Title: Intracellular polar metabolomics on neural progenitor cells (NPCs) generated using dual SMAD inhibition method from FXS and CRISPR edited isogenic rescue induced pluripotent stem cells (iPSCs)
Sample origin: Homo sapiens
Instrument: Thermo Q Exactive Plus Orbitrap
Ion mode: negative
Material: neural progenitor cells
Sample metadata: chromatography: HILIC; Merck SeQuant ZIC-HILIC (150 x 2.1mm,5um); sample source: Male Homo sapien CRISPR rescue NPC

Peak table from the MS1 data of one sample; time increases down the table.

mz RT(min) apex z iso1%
134.035 10.88 7.9e5 - -
163.061 10.88 7.3e5 - -
108.019 10.88 6.4e5 - -
159.067 10.88 6.1e5 - -
81.044 10.88 6.0e5 - -
196.923 10.88 5.1e5 - -
124.050 10.88 5.0e5 - -
150.066 10.88 4.8e5 - -
82.040 10.88 4.5e5 - -
186.078 10.88 4.5e5 - -
125.034 10.88 4.3e5 - -
95.024 10.88 4.3e5 - -
110.035 10.88 4.1e5 - -
94.003 10.88 3.8e5 - -
86.023 10.88 3.7e5 - -
162.066 10.88 3.4e5 - -
97.958 10.88 3.4e5 - -
189.078 10.88 3.3e5 - -
99.019 10.88 3.2e5 - -
173.082 10.88 3.1e5 - -
187.062 10.88 3.0e5 - -
173.046 10.88 2.8e5 - -
114.018 10.88 2.5e5 - -
139.050 10.88 2.4e5 - -
123.019 10.88 2.4e5 - -
138.066 10.88 2.4e5 - -
146.035 10.88 2.3e5 - -
164.046 10.88 2.2e5 - -
166.061 10.88 2.0e5 - -
132.019 10.88 1.7e5 - -
160.062 10.88 1.7e5 - -
138.030 10.88 1.7e5 - -
135.066 10.88 1.6e5 - -
111.055 10.88 1.6e5 - -
108.055 10.88 1.6e5 - -
212.094 10.88 1.5e5 - -
164.082 10.88 1.5e5 - -
176.916 10.88 1.5e5 - -
153.029 10.88 1.2e5 - -
98.035 10.88 1.2e5 - -
